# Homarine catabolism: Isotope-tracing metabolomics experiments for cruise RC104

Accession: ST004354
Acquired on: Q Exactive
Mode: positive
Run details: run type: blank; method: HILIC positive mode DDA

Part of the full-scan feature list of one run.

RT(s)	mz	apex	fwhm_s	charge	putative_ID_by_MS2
244	121.040	1.3e6	27	1	C6H5N2O+
244	139.050	1.1e6	27	1	C6H7N2O2+
244	93.045	1.1e5	33	1
270	212.143	4.3e4	329	-
276	192.077	6.2e4	31	1
276	81.045	5.7e4	87	-
277	209.103	1.7e5	30	1	C9H13N4O2+
277	254.161	1.3e5	28	1
283	115.087	2.0e5	31	-
285	137.069	6.9e4	28	-
288	132.102	6.4e4	31	-	C6H14NO2+
294	226.129	4.2e4	37	-
296	141.113	1.8e5	30	-	Methenamine, C6H12N4 [M+H]+
307	111.056	4.2e4	220	-
310	136.062	9.6e4	28	-
331	192.944	4.0e4	70	-
334	114.066	1.8e5	24	-
334	81.045	5.0e4	381	-
341	107.967	1.7e5	179	-
343	408.222	4.6e4	53	-
352	188.958	3.1e5	80	1
369	138.055	5.4e5	27	1
369	141.074	7.9e4	27	1
371	146.075	5.8e5	27	-
371	145.072	1.5e5	27	-
372	145.078	8.4e4	27	-
375	146.117	4.0e4	30	-
384	102.067	1.0e5	22	-
385	61.040	1.2e6	21	1
385	121.072	4.2e5	16	1
387	90.092	2.0e5	24	-
403	166.086	1.7e5	25	1	C9H12NO2+
405	120.081	1.0e5	24	1
408	118.123	1.3e5	21	1
409	174.136	8.1e4	22	1
411	140.959	4.4e4	24	-
414	182.102	5.0e4	22	-
414	225.207	4.6e4	213	-	C12H25N4+
420	137.046	1.3e5	22	1
427	139.073	8.4e4	19	-
427	157.083	6.5e4	19	-
428	87.056	6.8e4	20	-
428	192.145	6.1e4	19	-
428	176.128	4.5e4	7	-
430	147.088	2.6e5	17	1
430	169.070	1.4e5	20	-
434	144.102	6.8e4	22	-
436	128.070	7.4e4	9	-
437	113.108	4.7e5	32	1	C6H13N2+
441	127.073	5.7e6	20	1
441	128.070	1.2e5	13	-
444	76.076	1.9e5	17	1
450	112.051	4.6e4	17	-
456	132.102	2.5e5	45	1
467	259.147	2.5e5	25	1
467	62.061	1.7e5	235	-
475	118.086	2.9e6	19	1
480	155.054	4.5e5	17	1
480	133.072	4.5e5	17	1
480	194.085	1.6e5	194	-
480	178.130	9.5e4	17	-
480	86.097	6.3e4	22	-
482	61.040	6.6e4	23	-
486	130.050	5.8e4	24	-
490	234.077	1.9e5	393	-
498	105.074	5.2e4	218	-
505	138.055	3.1e5	17	1
505	160.108	5.0e4	18	-
517	203.956	3.9e4	44	-
519	89.108	5.5e4	147	-
521	158.154	2.9e5	37	1
522	143.081	4.5e4	17	-
524	128.954	4.9e5	107	1
524	178.107	1.0e5	24	1	C7H16NO4+
524	62.982	8.3e4	117	-
525	144.927	1.2e5	107	-
525	137.984	5.0e4	49	-
525	202.921	4.5e4	44	-
527	139.018	4.0e5	147	-
529	162.112	7.1e4	21	1
531	174.039	3.9e4	11	-
533	152.057	4.8e5	15	1
533	265.138	6.3e4	14	1
533	139.073	4.8e4	16	-
533	197.115	3.8e4	14	-
535	165.924	4.1e4	17	-
537	126.895	1.3e5	62	-
537	124.897	1.3e5	16	-
538	190.107	2.1e5	193	-	C8H16NO4+
538	121.032	7.8e4	16	-
538	147.973	5.5e4	59	-
542	129.102	1.1e5	19	1	C6H13N2O+
553	118.086	2.4e5	28	1
557	139.050	7.2e5	69	1	Urocanic acid, C6H6N2O2 [M+H]+
560	171.049	1.1e5	53	-
561	155.081	5.4e4	17	1	C7H11N2O2+
565	199.038	4.0e4	50	-
568	173.047	1.1e5	52	1
571	197.040	4.3e4	50	-
573	87.092	2.0e5	199	1
